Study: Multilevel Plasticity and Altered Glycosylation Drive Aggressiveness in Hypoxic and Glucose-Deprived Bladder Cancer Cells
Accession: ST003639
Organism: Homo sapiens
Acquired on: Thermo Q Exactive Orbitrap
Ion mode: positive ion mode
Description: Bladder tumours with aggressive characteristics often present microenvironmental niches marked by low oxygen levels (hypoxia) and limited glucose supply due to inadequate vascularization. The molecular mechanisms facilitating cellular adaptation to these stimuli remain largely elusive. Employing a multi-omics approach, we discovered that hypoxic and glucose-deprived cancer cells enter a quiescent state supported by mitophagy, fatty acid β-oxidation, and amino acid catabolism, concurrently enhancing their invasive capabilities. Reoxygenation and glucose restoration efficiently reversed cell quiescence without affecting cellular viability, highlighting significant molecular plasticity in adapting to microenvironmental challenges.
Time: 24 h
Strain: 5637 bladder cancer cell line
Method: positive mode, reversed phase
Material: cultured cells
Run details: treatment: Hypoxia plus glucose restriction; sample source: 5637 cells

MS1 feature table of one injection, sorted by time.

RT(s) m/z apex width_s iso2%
637 212.2009 1.1e5 5 -
637 213.0232 7.5e4 75 -
637 544.4877 6.9e4 105 -
637 117.0957 5.5e4 29 -
637 186.1854 4.4e4 8 -
638 284.2946 3.2e5 7 -
638 508.4878 2.1e5 164 -
638 663.4526 1.8e5 45 -
638 190.1261 1.6e5 341 -
638 440.4248 5.8e4 27 -
638 522.4775 5.4e4 5 -
638 283.2632 4.9e4 8 -
640 612.1612 1.1e5 9 -
640 150.0480 8.2e4 16 -
640 174.0889 6.8e4 46 -
640 117.1101 6.3e4 21 -
640 481.4597 6.2e4 31 -
640 86.0971 6.1e4 59 -
641 172.1525 7.6e4 479 -
641 150.0434 6.6e4 36 -
641 593.5307 5.5e4 12 -
642 512.5192 8.4e4 165 -
642 206.0997 7.0e4 157 -
642 137.1070 6.7e4 95 -
644 144.0808 2.6e5 403 -
644 190.1590 1.1e5 486 -
644 619.4891 1.0e5 307 -
644 438.4088 6.2e4 9 -
644 564.5714 6.2e4 27 -
644 174.1891 6.0e4 24 -
645 494.4720 2.1e5 160 -
645 480.4564 1.5e5 116 -
645 156.1384 9.3e4 400 -
645 130.1676 6.3e4 28 -
645 175.0814 6.0e4 73 -
645 514.4413 6.0e4 13 -
645 519.4752 5.8e4 17 -
645 758.2196 5.0e4 15 -
645 149.0963 4.5e4 15 -
646 408.3082 2.8e5 5 -
646 214.1801 1.6e5 9 -
646 136.0333 1.4e5 17 -
646 131.0858 1.1e5 5 -
646 147.9838 7.7e4 107 -
646 256.1753 5.8e4 11 -
648 465.4415 3.6e5 5 -
648 466.4414 1.8e5 37 -
648 154.1227 6.7e4 109 -
648 85.0848 5.7e4 5 -
649 330.2999 7.1e4 5 -
649 242.2841 7.0e4 73 -
649 149.0600 4.8e4 12 -
650 600.5247 3.4e5 310 -
650 136.0378 2.5e5 13 -
650 506.4721 1.7e5 232 -
650 313.2734 1.6e5 17 -
650 462.4091 1.3e5 294 -
650 174.1681 1.3e5 169 -
650 111.0206 1.1e5 20 -
650 499.5066 6.8e4 164 -
650 115.0757 6.2e4 16 -
650 528.4568 5.2e4 12 -
652 700.5706 3.2e5 12 -
652 130.1228 1.7e5 55 -
652 256.2269 1.1e5 13 -
652 530.4721 8.0e4 176 -
652 189.1103 5.8e4 114 -
652 766.5706 5.2e4 9 -
653 521.4914 5.6e4 136 -
654 523.4903 3.3e5 299 -
654 136.0048 3.1e5 19 -
654 536.4940 2.8e5 181 -
654 484.4878 1.8e5 222 -
654 408.3685 1.4e5 5 -
654 468.4564 1.3e5 104 -
654 114.1110 1.3e5 325 -
654 452.3947 1.2e5 7 -
654 364.3420 1.2e5 7 -
654 497.4902 9.9e4 123 -
654 682.5587 7.1e4 8 -
654 121.9664 7.1e4 45 -
654 519.4580 7.0e4 40 -
654 546.5323 6.2e4 55 -
654 649.5355 6.0e4 17 -
656 175.1482 3.4e5 5 -
656 98.0718 3.3e5 356 -
656 163.1482 2.9e5 7 -
656 611.5209 2.6e5 304 -
656 136.0395 2.6e5 11 -
656 408.3084 2.5e5 7 -
656 181.1588 2.5e5 7 -
656 470.4720 1.7e5 157 -
656 227.1642 1.7e5 7 -
656 464.4251 1.4e5 292 -
656 170.1540 1.4e5 21 -
656 526.5098 1.2e5 303 -
656 490.4408 1.2e5 217 -
656 450.4091 1.2e5 193 -
656 488.4251 1.0e5 166 -
656 633.5045 9.7e4 124 -
656 546.5031 9.5e4 195 -
656 85.0767 9.1e4 318 -
656 135.1173 8.1e4 29 -
656 567.4582 7.9e4 218 -
656 593.5311 7.6e4 279 -
656 509.4735 7.1e4 178 -
656 594.4777 7.1e4 216 -
656 280.2633 6.3e4 12 -
656 174.0913 6.1e4 13 -
656 105.0703 6.0e4 21 -
656 75.1005 5.7e4 7 -
656 200.2009 5.5e4 12 -
656 130.1988 5.5e4 23 -
656 86.0607 5.4e4 8 -
656 512.4760 4.7e4 8 -
657 144.1747 1.5e5 357 -
657 170.1733 9.7e4 157 -
657 500.4254 7.4e4 54 -
657 454.4407 6.6e4 120 -
658 621.5048 1.7e5 302 -
658 546.4781 1.6e5 244 -
658 476.4252 1.3e5 303 -
658 456.4563 1.1e5 113 -
658 637.5355 7.9e4 217 -
658 481.4599 6.4e4 35 -
658 150.0310 5.6e4 115 -
658 134.0604 5.1e4 11 -
660 588.5250 3.3e5 308 -
660 504.4563 1.4e5 119 -
660 518.4721 1.3e5 218 -
660 472.4879 1.1e5 87 -
660 555.4584 9.9e4 277 -
660 458.4719 9.3e4 148 -
660 460.3938 8.1e4 198 -
660 154.1227 7.4e4 251 -
660 303.2893 7.4e4 9 -
660 472.3937 6.6e4 158 -
660 139.0612 6.3e4 15 -
661 525.5061 3.0e5 303 -
661 172.1155 2.4e5 8 -
661 478.4409 1.3e5 219 -
661 116.0532 1.1e5 37 -
661 447.3471 8.7e4 24 -
661 531.4584 7.7e4 210 -
661 81.0177 6.3e4 29 -
661 141.0909 5.7e4 12 -
661 578.5853 5.7e4 16 -
661 647.5200 5.4e4 13 -
661 124.0760 5.4e4 19 -
662 521.5290 1.4e5 267 -
662 580.5129 9.1e4 304 -
662 123.0555 8.0e4 403 -
662 534.5324 7.7e4 95 -
662 534.4578 7.6e4 12 -
662 576.5711 7.1e4 39 -
662 149.0599 7.0e4 43 -
662 84.5090 6.4e4 40 -
662 585.5462 5.5e4 5 -
662 171.0993 5.2e4 12 -
664 584.4936 2.9e5 311 -
664 137.0187 2.5e5 137 -
664 607.4896 2.0e5 299 -
664 570.4779 1.5e5 263 -
664 535.5447 1.5e5 304 -
664 582.4779 1.1e5 128 -
664 571.5459 9.9e4 295 -
664 605.5320 6.7e4 33 -
664 603.5144 6.3e4 51 -
664 223.0965 6.2e4 21 -
664 617.5312 6.0e4 21 -
664 523.5074 4.6e4 8 -
665 612.1618 1.9e5 11 52
665 136.0081 1.0e5 29 -
665 583.5455 6.4e4 7 -
666 109.0764 1.5e5 319 -
666 138.0280 1.5e5 317 -
666 474.4096 1.1e5 303 -
666 483.4752 1.0e5 127 -
666 270.3154 6.8e4 19 -
666 90.0749 6.6e4 113 -
667 152.0330 3.6e5 314 -
667 170.0964 2.6e5 318 -
667 610.5083 1.4e5 300 -
667 909.2348 7.5e4 299 -
667 148.1121 7.4e4 391 -
667 678.6935 4.7e4 9 -
669 184.0052 1.1e5 306 -
669 568.5131 7.4e4 271 -
669 85.0848 7.2e4 85 -
669 125.0599 6.3e4 68 -
669 431.3520 5.3e4 12 -
669 200.1646 4.8e4 11 -
669 339.2716 4.8e4 9 -
670 306.2425 9.4e4 315 -
670 109.0845 8.5e4 399 -
670 507.4756 7.6e4 204 -
670 245.1358 7.6e4 48 -
670 493.4599 7.3e4 52 -
670 149.9881 6.6e4 99 -
670 123.0808 6.5e4 89 -
